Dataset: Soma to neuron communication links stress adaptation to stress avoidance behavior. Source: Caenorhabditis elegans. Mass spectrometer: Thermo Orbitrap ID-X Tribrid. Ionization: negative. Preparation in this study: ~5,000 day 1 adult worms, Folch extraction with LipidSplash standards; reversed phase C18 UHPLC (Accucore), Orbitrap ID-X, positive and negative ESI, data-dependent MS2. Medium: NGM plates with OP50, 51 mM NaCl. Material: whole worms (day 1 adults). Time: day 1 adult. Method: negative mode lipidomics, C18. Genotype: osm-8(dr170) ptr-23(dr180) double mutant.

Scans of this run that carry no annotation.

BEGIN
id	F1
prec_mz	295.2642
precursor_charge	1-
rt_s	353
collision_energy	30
295.2643 [100];
295.3523 [1]
END

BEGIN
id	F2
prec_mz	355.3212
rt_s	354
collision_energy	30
59.0139 [100];
161.8089 [64];
162.1845 [62];
297.2455 [73];
309.3170 [84]
END

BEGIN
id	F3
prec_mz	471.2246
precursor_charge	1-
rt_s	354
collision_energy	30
59.0139 [100];
61.9882 [36];
69.1689 [32];
93.5050 [27];
117.4968 [31];
120.0894 [29]
END

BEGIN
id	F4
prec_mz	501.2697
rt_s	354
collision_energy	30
59.0138 [100];
60.9633 [46];
68.2498 [41];
69.6393 [41];
83.7872 [50];
113.0613 [47];
301.5486 [43]
END

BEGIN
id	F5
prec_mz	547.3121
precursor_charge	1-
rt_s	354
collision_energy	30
59.0140 [100];
61.9882 [93];
100.8794 [83];
100.8967 [78];
102.9512 [74];
196.9109 [81];
237.9127 [83]
END

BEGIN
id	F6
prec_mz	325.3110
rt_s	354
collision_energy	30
53.0832 [25];
187.8395 [22];
325.3148 [100]
END

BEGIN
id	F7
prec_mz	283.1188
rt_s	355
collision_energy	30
283.2643 [100];
283.3299 [1];
283.3462 [1]
END

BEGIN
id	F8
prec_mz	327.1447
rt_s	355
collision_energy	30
59.0139 [100]
END

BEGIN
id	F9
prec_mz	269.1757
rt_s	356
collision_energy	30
72.9932 [53];
269.1770 [100]
END

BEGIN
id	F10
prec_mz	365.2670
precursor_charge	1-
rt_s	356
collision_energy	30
59.0139 [8];
283.2641 [100];
365.2686 [19]
END

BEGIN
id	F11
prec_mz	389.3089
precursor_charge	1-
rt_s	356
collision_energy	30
57.0345 [13];
59.0139 [100];
86.9580 [7];
159.1125 [6]
END

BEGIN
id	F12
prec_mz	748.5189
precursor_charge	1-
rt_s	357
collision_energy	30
82.8817 [1];
147.1089 [1];
308.0274 [1];
748.5189 [100]
END
